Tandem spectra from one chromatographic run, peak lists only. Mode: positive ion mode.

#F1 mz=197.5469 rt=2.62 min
**major (above 30% of base peak)** 174.9821 176.9794
**moderate (10-30%)** 156.9723 108.0447 180.0445 138.9635 92.0489 192.9850
**minor (below 10%)** 194.9924 189.9969 105.0363 156.0106 171.9844 158.9703 97.9355 175.9742 125.0020 106.9921 120.9536 98.9863 154.0603 164.0142 112.9471 166.9828 93.0566 124.0202 133.0623 116.9958 84.9588 107.0590 140.0182 140.9577 160.9925 182.0254 192.9577 132.0529

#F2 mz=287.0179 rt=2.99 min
**major (above 30% of base peak)** 108.0443 156.0116 92.0498
**moderate (10-30%)** 110.0599 130.0170
**minor (below 10%)** 109.0476 157.0146 158.0067 93.0530 120.0554 132.0130 65.0408

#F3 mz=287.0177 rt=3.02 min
**major (above 30% of base peak)** 108.0444 156.0115 92.0496
**moderate (10-30%)** 110.0597
**minor (below 10%)** 130.0168 109.0475 157.0143 93.0533 158.0075 132.0139 120.0546 65.0403 80.0508

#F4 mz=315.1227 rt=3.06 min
**major (above 30% of base peak)** 149.0597 105.0337
**moderate (10-30%)** 150.0633
**minor (below 10%)** 294.9210 106.0365 312.9294 156.0114

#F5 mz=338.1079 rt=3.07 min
**major (above 30% of base peak)** 338.1076 294.9180 312.9268 276.9099 290.8985
**moderate (10-30%)** 258.9639 308.9059 296.9165 105.0359 269.9214 295.9195 276.9766 277.9077 299.9023 156.0132 260.9575 258.9020
**minor (below 10%)** 314.9231

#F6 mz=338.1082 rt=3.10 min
**major (above 30% of base peak)** 294.9199 338.1076 312.9281 276.9063 308.9084 290.8990
**moderate (10-30%)** 269.9204 296.9187 258.8982 215.0247 252.9096 310.9030 258.9667 295.9203 314.9279 286.9316 299.9054 313.9251 286.9051

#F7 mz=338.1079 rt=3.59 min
**major (above 30% of base peak)** 294.9169 338.1087 312.9269 258.9633
**moderate (10-30%)** 308.9065 276.9121 314.9255 295.9178 290.8968 294.8774 233.9669 297.9102 313.9278

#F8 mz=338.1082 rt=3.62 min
**major (above 30% of base peak)** 294.9194 338.1081 312.9312 308.9075
**moderate (10-30%)** 276.9079 299.9034 258.8975 260.9179 258.9635 295.9179 290.8981 276.9699 330.8898 286.9369

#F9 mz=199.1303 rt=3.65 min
**major (above 30% of base peak)** 174.9827 176.9807 194.9918 156.9736
**moderate (10-30%)** 138.9639 158.9704 125.0027 106.9923 140.9597
**minor (below 10%)** 120.9532 150.9543 192.9869 158.0031 168.9631 105.0380 175.9765 197.0142 179.0019 177.9836 77.0403 97.0081 98.9888

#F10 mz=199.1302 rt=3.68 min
**major (above 30% of base peak)** 174.9833 176.9797
**moderate (10-30%)** 194.9928 156.9727 158.9697 138.9631 140.9604 105.0342 125.0002
**minor (below 10%)** 192.9828 197.0117 106.9922 175.9906 120.9527 150.9580 168.9664 179.0010 60.9886 170.9632 177.9803 95.0492 97.0074 160.9928 199.1271

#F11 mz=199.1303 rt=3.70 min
**major (above 30% of base peak)** 174.9826 176.9800 156.9736 194.9910 158.9697
**moderate (10-30%)** 138.9623 125.0015 106.9928 140.9600 175.9800
**minor (below 10%)** 120.9525 197.0137 105.0478 192.9879 122.9484 77.0380 168.9679 177.9813 105.0325 84.9596 76.9301 179.0049 157.9679 195.9890

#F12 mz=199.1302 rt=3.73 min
**major (above 30% of base peak)** 174.9831 176.9797 156.9738
**moderate (10-30%)** 158.9704 194.9895 138.9645 192.9823 125.0007 140.9593 197.0146 120.9528
**minor (below 10%)** 106.9922 175.9707 122.9491 170.9605 105.0363 179.0012 152.9518 177.9803 157.9654 84.9607

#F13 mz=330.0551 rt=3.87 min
**major (above 30% of base peak)** 156.0770 311.0807 149.0600 108.0440 156.0116
**moderate (10-30%)** 230.0454 92.0501 245.1035 105.0343 154.0620 212.0356 140.0151 250.0058 170.0546 127.0486 218.0225 324.0720
**minor (below 10%)** 248.0553 202.0295 230.0824 270.0398 306.0590 93.0567 180.0088 177.0512 312.0818 246.1086 238.0596 249.0416 195.9694 247.1195 260.9216 214.0807

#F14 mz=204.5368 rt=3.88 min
**major (above 30% of base peak)** 108.0432 92.0498 156.0114 198.0165 84.9604 174.9845 170.0518
**moderate (10-30%)** 197.0105 93.0584 131.0616 98.9872 70.9815 194.0219 161.0471 180.0084 179.0004 110.0589 172.0876 135.0089 80.0492 133.0639 163.0032 105.0352 107.0640 132.0663 156.9730
**minor (below 10%)** 173.0558 157.9986 184.9712 140.0127 200.9481 158.9913 168.0066

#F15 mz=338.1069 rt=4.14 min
**major (above 30% of base peak)** 338.1040 294.9202 312.9283 320.0913
**moderate (10-30%)** 290.8958 258.9608 260.9199 276.9065 308.9046 242.9332 269.9175 314.9302

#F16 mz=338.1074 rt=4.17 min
**major (above 30% of base peak)** 338.1037 294.9177
**moderate (10-30%)** 320.0910 312.9299 258.9637 308.9049 276.9108 314.9272
**minor (below 10%)** 197.0115 299.9044 295.9225 250.9096 105.0314

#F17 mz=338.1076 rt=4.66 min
**major (above 30% of base peak)** 338.1054 312.9292 294.9174 308.9089
**moderate (10-30%)** 299.9072 258.9638 290.8923 314.9337 276.9075 295.9183 296.9203

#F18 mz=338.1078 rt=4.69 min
**major (above 30% of base peak)** 338.1081 294.9194 312.9330
**moderate (10-30%)** 290.9012 276.9073 308.9002 258.9587 267.9170

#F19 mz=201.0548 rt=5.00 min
**major (above 30% of base peak)** 184.1118 176.9806
**moderate (10-30%)** 194.9921 158.9727 185.1138 140.9592 174.9849
**minor (below 10%)** 156.0810 98.9874 154.0657 175.9710 156.9728 178.9771 125.0048

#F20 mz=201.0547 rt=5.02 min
**major (above 30% of base peak)** 184.1114 176.9798
**moderate (10-30%)** 194.9913 158.9698
**minor (below 10%)** 125.0018 185.1156 174.9823 182.0974 175.9732 106.9916 140.9597 156.0778 163.9666 129.0695 177.9842 172.9704

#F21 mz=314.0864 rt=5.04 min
**major (above 30% of base peak)** 149.0598 105.0338
**moderate (10-30%)** 150.0625 268.0959
**minor (below 10%)** 158.9299 232.9361 299.9102 250.9417

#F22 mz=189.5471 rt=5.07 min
**major (above 30% of base peak)** 184.1123
**moderate (10-30%)** 84.9623 182.0979 134.9439 185.1161
**minor (below 10%)** 137.0446

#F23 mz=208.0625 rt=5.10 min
**major (above 30% of base peak)** 184.1112
**moderate (10-30%)** 70.9813 174.9851 185.1138
**minor (below 10%)** 156.0807 184.9668 88.9913 84.9597 156.9737 196.1121 138.9638 168.0816 128.0629 197.0572 105.0357

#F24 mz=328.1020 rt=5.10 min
**major (above 30% of base peak)** 268.0977 328.0991
**moderate (10-30%)** 105.0340 212.1077 149.0603 269.0971 319.1018 184.1122
**minor (below 10%)** 286.1082 316.0819 317.0884 215.0246 298.0684 310.0791 292.0849 213.1156 287.1071 285.1037

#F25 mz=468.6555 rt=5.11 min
**major (above 30% of base peak)** 328.1018
**moderate (10-30%)** 319.0969 268.0968 329.1046
**minor (below 10%)** 374.0909 388.1063 320.1014 269.0985 468.6571 286.1092 346.0973 330.0989

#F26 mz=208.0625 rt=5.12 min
**major (above 30% of base peak)** 184.1119
**moderate (10-30%)** 174.9836 70.9814
**minor (below 10%)** 185.1153 196.1101 156.9747 156.0811 84.9604 88.9899 138.9650 184.9693 105.0354 168.0803

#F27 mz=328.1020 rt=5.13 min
**major (above 30% of base peak)** 268.0966 328.0999
**moderate (10-30%)** 212.1062 269.0993 105.0327 316.0872 184.1124 319.0959
**minor (below 10%)** 298.0743 286.1039 149.0595 310.1023 292.0883 215.0240 213.1069 269.9173 290.9043

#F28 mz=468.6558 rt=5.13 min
**major (above 30% of base peak)** 328.1021
**moderate (10-30%)** 319.0979 268.0968 329.1036
**minor (below 10%)** 374.0902 468.6551 388.1069 269.1003 320.0988 330.0993

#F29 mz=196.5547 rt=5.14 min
**major (above 30% of base peak)** 184.1118
**moderate (10-30%)** 174.9789 70.9816
**minor (below 10%)** 185.1138 176.9811 105.0346 168.0806 135.0445 88.9912 156.9656 138.9625 192.9821 156.0805 194.9923 155.0620 170.9645 128.0592

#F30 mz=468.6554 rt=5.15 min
**major (above 30% of base peak)** 328.1019 319.0981
**moderate (10-30%)** 268.0968 329.1053
**minor (below 10%)** 374.0915 388.1064 269.1001 320.0999 468.6554 330.1007

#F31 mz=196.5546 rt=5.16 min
**major (above 30% of base peak)** 184.1120 174.9789
**minor (below 10%)** 70.9811 156.9675 107.0487 192.9825 176.9786 135.0440 105.0374 138.9604 185.1125 88.9901 156.0792 128.0605

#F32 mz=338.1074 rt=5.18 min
**major (above 30% of base peak)** 338.1087 268.0982 294.9162 308.9088
**moderate (10-30%)** 328.0995 290.8948 269.0962

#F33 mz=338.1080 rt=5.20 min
**major (above 30% of base peak)** 338.1075 308.9067 294.9152 312.9319
**moderate (10-30%)** 149.0225 276.9015 258.9625 269.9172

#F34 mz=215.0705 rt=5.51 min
**major (above 30% of base peak)** 184.1117 212.1064
**moderate (10-30%)** 213.1107 185.1150
**minor (below 10%)** 103.0081 196.1130 121.0165 84.9603 156.0840 56.9677 184.0788 190.0471 139.0287 204.0641 154.0654 82.9794 197.0114

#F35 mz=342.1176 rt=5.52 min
**major (above 30% of base peak)** 268.0975 334.0950
**moderate (10-30%)** 316.0846 105.0335 163.0751 314.0868 328.1015 269.1012 342.1179 298.0721
**minor (below 10%)** 212.1044 184.1131 335.0997 319.0948 286.1067 333.1157 317.0891 164.0784 213.1145 340.1283 280.0660 242.1202 95.0504 305.0748

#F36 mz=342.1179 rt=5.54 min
**major (above 30% of base peak)** 268.0975 334.0954
**moderate (10-30%)** 105.0331 316.0845 314.0899 328.1034 163.0765 342.1169 269.0994 212.1054 319.0969 286.1090
**minor (below 10%)** 298.0732 164.0803 333.1142 252.9081 335.1056 305.0810 280.0681 329.1070

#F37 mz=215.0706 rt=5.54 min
**major (above 30% of base peak)** 212.1072 184.1122
**moderate (10-30%)** 185.1154 162.0906
**minor (below 10%)** 103.0067 213.1098 84.9966 121.0184 84.9604 139.0272 196.1103 156.0818 188.1067 105.0319 157.0855 168.0808 193.9450 189.1138 178.9999 190.0909 191.9420 176.9373 197.0153

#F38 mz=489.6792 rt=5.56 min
**major (above 30% of base peak)** 342.1178 328.1024 333.1136
**moderate (10-30%)** 268.0965 314.0868 319.0976 343.1205
**minor (below 10%)** 489.6797 334.0994 388.1066 269.0995 316.0863 305.0826 329.1038 315.0898 344.1152

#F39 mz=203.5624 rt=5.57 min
**major (above 30% of base peak)** 184.1117
**moderate (10-30%)** 185.1151
**minor (below 10%)** 196.1118 84.9601 121.0189 156.0826 103.0053 182.0975 168.0778 154.0652 98.9873 157.0846 132.9701

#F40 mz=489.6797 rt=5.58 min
**major (above 30% of base peak)** 342.1182 328.1029 268.0970 333.1129 314.0880
**moderate (10-30%)** 319.1008 388.1085 343.1194 334.0974
**minor (below 10%)** 316.0841 269.0995 446.8651 305.0822 489.6772 329.1035 428.8545 336.1192 315.0883 298.0777 378.0858 368.8844 333.3173 286.1066 389.1109 335.1042 320.1005

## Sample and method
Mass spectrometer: impact
Study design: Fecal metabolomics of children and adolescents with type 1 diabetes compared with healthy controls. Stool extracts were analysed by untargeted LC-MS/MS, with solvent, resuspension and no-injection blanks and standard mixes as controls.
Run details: extract: methanol-water (1:1); method: C18 reverse phase, positive ESI, Bruker Maxis Impact; run type: standard
Study: SEED Grants - - Fecal
